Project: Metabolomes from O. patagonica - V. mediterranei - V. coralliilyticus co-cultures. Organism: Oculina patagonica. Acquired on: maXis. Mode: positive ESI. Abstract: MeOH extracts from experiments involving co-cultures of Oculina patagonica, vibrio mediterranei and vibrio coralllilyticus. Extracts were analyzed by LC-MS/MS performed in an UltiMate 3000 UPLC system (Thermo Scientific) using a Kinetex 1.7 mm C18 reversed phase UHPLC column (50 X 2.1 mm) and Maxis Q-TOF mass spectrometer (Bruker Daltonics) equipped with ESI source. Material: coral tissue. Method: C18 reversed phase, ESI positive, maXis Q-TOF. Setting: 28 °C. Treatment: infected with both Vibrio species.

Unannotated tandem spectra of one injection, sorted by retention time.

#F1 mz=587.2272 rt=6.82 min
mz,intensity
133.0903,6
150.1355,9
170.1119,8
201.0412,6
223.0985,6
240.1325,7
254.1680,7
261.1772,7
273.1271,6
283.1988,7
295.0920,10
369.2465,7
385.1349,6
391.1993,7
424.2888,6
455.2219,13
458.9662,8
481.1992,9
482.2127,8
483.2087,22
484.2379,7
486.2094,7
496.1816,16
500.2214,6
510.2045,9
511.2108,12
511.2574,6
512.2101,21
513.2111,7
527.2111,19
528.2123,8
543.2371,12
544.2574,9
545.2635,9
558.0144,9
587.2299,100

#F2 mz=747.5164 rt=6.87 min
mz,intensity
184.0705,4
319.2646,4
369.2382,19
370.2409,11
371.2433,4
385.2065,4
385.2858,2
401.2668,100
402.2686,28
403.2695,2
449.2914,3

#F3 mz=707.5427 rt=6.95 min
mz,intensity
147.0798,4
149.0916,3
177.1252,21
178.1293,3
184.0745,11
193.1180,2
194.1229,4
203.1459,3
224.1324,3
234.1642,3
237.1424,3
251.1658,2
263.1619,100
264.1349,2
264.1671,12
265.1732,3
275.1656,3
303.1463,4
347.2552,4
355.2629,5
357.2209,3
361.1728,3
362.2629,8
363.2531,3
365.2637,52
366.2679,15
367.2101,3
367.2781,6
369.2408,28
370.2379,4
371.2478,3
377.2570,3
385.2733,3
385.7541,2
411.1725,3
482.2851,3

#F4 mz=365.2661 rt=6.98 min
mz,intensity
95.0899,19
105.0716,13
125.0593,14
133.1024,30
134.1077,17
135.0897,17
137.0977,13
145.1049,11
147.1226,22
148.1203,15
160.1216,18
173.1255,14
175.1499,12
186.1436,13
189.1240,20
194.1268,15
203.1855,10
212.1501,11
235.1316,100
236.1287,16
237.8750,9
240.1150,15
262.2590,15
263.1487,8
263.1958,14
275.1227,14
279.0591,13
288.2600,12
306.2841,21
323.1473,21
324.2907,33
325.2892,9
331.2646,17
333.0493,12
362.8570,13
363.2336,11

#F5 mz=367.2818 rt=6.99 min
mz,intensity
95.0993,2
98.0670,3
103.0527,3
108.0917,3
113.0613,4
127.1107,2
131.0865,7
133.1000,3
133.8623,3
137.0977,7
143.0827,3
145.1039,4
147.1188,4
155.1629,2
161.1294,7
175.1439,3
183.1147,3
188.1622,3
195.1403,3
196.1707,2
211.1529,3
229.1098,3
235.1321,43
236.1319,8
249.1922,3
251.1380,2
265.0648,3
277.1752,3
306.2830,5
317.2540,2
324.2917,21
325.2917,4
334.2693,2
365.2439,3
365.2804,3
367.2827,100

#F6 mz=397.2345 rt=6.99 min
mz,intensity
97.1049,55
105.0675,57
106.0593,51
108.0884,53
109.1071,87
119.0854,87
120.0939,65
136.1095,45
140.0775,47
151.0627,57
157.1136,57
159.0799,51
161.0931,67
163.1076,75
194.0908,43
195.1045,52
202.0468,47
205.1743,77
209.0886,56
227.1435,47
239.1527,100
243.1472,53
258.1934,55
263.2101,43
266.1660,47
278.0783,67
279.1671,50
311.1547,57
312.1609,44
325.1866,76
333.1795,45
347.2383,65
352.3650,50
379.2955,76
379.3265,72
391.3149,88

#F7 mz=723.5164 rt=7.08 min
mz,intensity
347.2063,2
347.2556,82
348.2554,20
349.2522,4
397.2292,6
399.2487,100
400.2514,24
401.2608,14
403.2912,4

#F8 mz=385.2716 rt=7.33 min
mz,intensity
95.0852,11
120.0837,3
133.1123,10
137.1293,3
143.0874,7
145.1015,9
146.0981,8
147.1142,12
149.1355,16
155.0673,8
159.1205,16
171.1268,5
183.0275,8
183.1269,10
185.1297,7
189.1808,11
191.1387,6
192.1361,9
200.1571,7
204.0491,5
213.1584,15
217.0359,5
219.1770,8
225.2215,7
230.0515,6
237.1845,10
292.2677,7
327.1671,5
345.1979,7
353.2404,5
382.2706,10
382.3749,7
383.2453,9
385.2755,100

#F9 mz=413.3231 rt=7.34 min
mz,intensity
103.0594,7
105.0673,7
111.1234,11
135.1235,7
142.0877,8
144.0812,6
148.1162,11
171.0836,6
186.1407,7
189.1003,10
190.0978,5
197.1268,15
199.1488,6
213.1416,7
221.1349,9
225.1592,7
229.2092,6
237.1321,5
246.1534,9
249.1628,13
265.1971,6
267.1706,9
268.2130,6
269.1848,5
289.2549,6
313.2060,7
323.2627,7
325.1117,10
344.2101,5
347.0851,5
349.2939,6
355.3161,9
384.3278,6
393.1838,6
393.2932,5
413.3235,100

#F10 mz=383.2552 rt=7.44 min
mz,intensity
96.0888,8
105.0684,6
113.0212,5
119.0823,6
120.0816,7
121.0984,6
122.1038,10
134.1103,9
165.1276,6
169.0807,9
172.1139,7
175.0053,6
175.1088,6
176.1456,8
182.1057,5
183.1195,7
185.1299,6
193.0927,7
198.9867,4
207.2162,6
209.1368,6
227.1849,5
236.1730,6
247.1290,9
250.1706,10
251.1897,7
267.0405,7
274.2617,6
285.2556,5
327.2007,5
354.2797,6
363.2971,7
364.2955,6
380.3207,6
381.2319,6
383.2508,100

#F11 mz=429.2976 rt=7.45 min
mz,intensity
105.0395,8
105.0714,7
107.0880,10
109.0661,6
111.0865,8
111.1180,9
125.0604,9
130.0744,7
131.0831,6
133.1016,7
136.9942,8
141.0925,8
143.0870,8
146.0697,7
147.1222,8
157.1014,7
159.1168,7
171.1014,7
175.1075,10
177.1520,6
178.0741,6
186.1385,9
189.1031,7
191.1008,10
200.1631,8
201.1141,7
215.1455,10
223.1253,9
227.1668,8
235.1518,6
257.1848,7
267.1877,8
314.2237,8
331.1564,6
425.3094,8
429.2914,100

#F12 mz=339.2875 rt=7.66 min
mz,intensity
95.0469,9
134.1094,8
135.1174,13
151.1176,7
160.0884,7
165.1253,8
167.8724,6
179.1387,12
180.1244,10
187.1366,6
203.1455,7
256.9141,9
294.2193,7
300.2214,9
339.2848,100
